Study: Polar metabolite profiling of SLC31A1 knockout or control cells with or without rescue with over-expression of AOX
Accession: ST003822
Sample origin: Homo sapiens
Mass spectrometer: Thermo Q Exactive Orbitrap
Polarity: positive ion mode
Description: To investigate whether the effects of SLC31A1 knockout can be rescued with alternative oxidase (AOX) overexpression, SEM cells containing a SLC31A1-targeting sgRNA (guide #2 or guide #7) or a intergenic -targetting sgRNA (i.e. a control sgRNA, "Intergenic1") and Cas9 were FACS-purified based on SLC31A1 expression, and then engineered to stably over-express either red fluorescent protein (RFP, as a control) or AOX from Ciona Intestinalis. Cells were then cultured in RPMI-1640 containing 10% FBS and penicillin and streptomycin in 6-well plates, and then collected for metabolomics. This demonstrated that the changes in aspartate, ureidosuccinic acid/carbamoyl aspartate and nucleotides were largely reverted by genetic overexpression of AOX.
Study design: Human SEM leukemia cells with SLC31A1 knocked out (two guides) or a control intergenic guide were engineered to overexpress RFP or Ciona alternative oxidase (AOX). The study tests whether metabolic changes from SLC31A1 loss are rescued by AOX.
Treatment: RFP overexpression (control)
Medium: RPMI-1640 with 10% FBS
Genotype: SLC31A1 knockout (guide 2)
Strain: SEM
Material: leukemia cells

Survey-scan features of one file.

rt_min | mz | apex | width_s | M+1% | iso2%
8.04 | 210.061 | 3.5e5 | 25 | - | -
8.04 | 215.055 | 3.3e5 | 30 | - | -
8.04 | 218.066 | 3.1e5 | 28 | - | -
8.04 | 190.071 | 3.0e5 | 45 | - | -
8.04 | 810.128 | 2.7e5 | 13 | 28 | -
8.04 | 260.076 | 2.4e5 | 44 | - | -
8.04 | 307.065 | 2.4e5 | 60 | - | -
8.04 | 167.034 | 2.0e5 | 33 | - | -
8.04 | 336.072 | 1.9e5 | 16 | - | -
8.04 | 185.044 | 1.9e5 | 33 | - | -
8.04 | 208.082 | 1.7e5 | 38 | - | -
8.04 | 239.066 | 1.7e5 | 51 | - | -
8.04 | 482.094 | 1.7e5 | 10 | - | -
8.04 | 380.117 | 1.5e5 | 45 | - | -
8.04 | 200.055 | 1.5e5 | 22 | - | -
8.04 | 193.047 | 1.5e5 | 19 | - | -
8.04 | 227.103 | 1.4e5 | 29 | - | -
8.04 | 602.155 | 1.3e5 | 27 | - | -
8.04 | 351.009 | 1.3e5 | 10 | - | -
8.04 | 205.068 | 1.3e5 | 13 | - | -
8.04 | 194.085 | 1.1e5 | 65 | - | -
8.04 | 582.126 | 1.1e5 | 19 | - | -
8.04 | 290.055 | 1.1e5 | 12 | - | -
8.04 | 143.034 | 9.4e4 | 10 | - | -
8.04 | 200.017 | 9.2e4 | 37 | - | -
8.04 | 355.063 | 7.6e4 | 56 | - | -
8.04 | 358.054 | 7.5e4 | 17 | - | -
8.04 | 267.090 | 7.4e4 | 36 | - | -
8.04 | 231.050 | 7.3e4 | 12 | - | -
8.04 | 572.143 | 7.3e4 | 27 | - | -
8.04 | 140.034 | 7.1e4 | 46 | - | -
8.04 | 544.151 | 6.9e4 | 15 | - | -
8.04 | 491.101 | 6.8e4 | 38 | - | -
8.04 | 298.112 | 6.8e4 | 14 | - | -
8.04 | 429.062 | 6.4e4 | 23 | - | -
8.04 | 158.045 | 6.3e4 | 41 | - | -
8.04 | 276.107 | 6.2e4 | 68 | - | -
8.04 | 113.023 | 6.2e4 | 37 | - | -
8.04 | 181.061 | 5.8e4 | 7 | - | -
8.04 | 486.144 | 5.1e4 | 9 | - | -
8.04 | 72.081 | 4.8e4 | 15 | - | -
8.06 | 291.051 | 3.7e5 | 13 | - | -
8.06 | 232.043 | 3.4e5 | 21 | - | -
8.06 | 208.045 | 2.8e5 | 65 | - | -
8.06 | 308.078 | 2.5e5 | 15 | - | -
8.06 | 142.050 | 2.4e5 | 28 | - | -
8.06 | 90.055 | 2.2e5 | 18 | - | -
8.06 | 160.060 | 2.2e5 | 27 | - | -
8.06 | 214.032 | 2.0e5 | 21 | - | -
8.06 | 147.029 | 2.0e5 | 10 | - | -
8.06 | 304.065 | 1.9e5 | 16 | - | -
8.06 | 407.080 | 1.9e5 | 27 | - | -
8.06 | 315.080 | 1.9e5 | 16 | - | -
8.06 | 168.011 | 1.8e5 | 10 | - | -
8.06 | 333.080 | 1.8e5 | 18 | - | -
8.06 | 273.058 | 1.7e5 | 21 | - | -
8.06 | 313.033 | 1.7e5 | 15 | - | -
8.06 | 246.061 | 1.6e5 | 40 | - | -
8.06 | 233.066 | 1.5e5 | 37 | - | -
8.06 | 410.072 | 1.4e5 | 12 | - | -
8.06 | 146.045 | 1.4e5 | 34 | - | -
8.06 | 206.066 | 1.4e5 | 63 | - | -
8.06 | 287.076 | 1.4e5 | 12 | - | -
8.06 | 176.055 | 1.2e5 | 27 | - | -
8.06 | 264.071 | 1.2e5 | 25 | - | -
8.06 | 335.096 | 1.1e5 | 51 | - | -
8.06 | 242.066 | 1.1e5 | 36 | - | -
8.06 | 399.087 | 1.0e5 | 21 | - | -
8.06 | 245.113 | 9.8e4 | 27 | - | -
8.06 | 307.081 | 9.2e4 | 9 | - | -
8.06 | 338.071 | 8.5e4 | 9 | - | -
8.06 | 129.018 | 8.2e4 | 7 | - | -
8.06 | 364.067 | 8.1e4 | 9 | - | -
8.06 | 127.050 | 7.9e4 | 36 | - | -
8.06 | 290.086 | 7.3e4 | 60 | - | -
8.06 | 413.047 | 7.1e4 | 15 | - | -
8.06 | 182.045 | 6.7e4 | 20 | - | -
8.06 | 349.075 | 6.0e4 | 33 | - | -
8.06 | 162.040 | 5.9e4 | 53 | - | -
8.06 | 405.112 | 5.8e4 | 16 | - | -
8.06 | 498.108 | 5.7e4 | 6 | - | -
8.06 | 384.148 | 4.8e4 | 9 | - | -
8.09 | 192.058 | 2.2e5 | 24 | - | -
8.09 | 168.077 | 7.0e4 | 7 | - | -
8.09 | 155.034 | 6.3e4 | 27 | - | -
8.11 | 516.119 | 8.3e4 | 17 | - | -
8.11 | 227.066 | 4.8e4 | 29 | - | -
8.14 | 216.087 | 2.6e5 | 20 | - | -
8.14 | 303.068 | 1.5e5 | 24 | - | -
8.14 | 124.039 | 1.4e5 | 36 | - | -
8.14 | 331.064 | 8.3e4 | 23 | - | -
8.14 | 341.027 | 6.1e4 | 10 | - | -
8.14 | 361.123 | 5.4e4 | 33 | - | -
8.16 | 170.045 | 8.0e4 | 20 | - | -
8.16 | 236.014 | 7.7e4 | 29 | - | -
8.16 | 319.046 | 7.1e4 | 14 | - | -
8.16 | 329.047 | 5.8e4 | 15 | - | -
8.16 | 363.053 | 4.2e4 | 14 | - | -
8.16 | 251.051 | 4.1e4 | 11 | - | -
8.19 | 106.086 | 1.9e5 | 29 | - | -
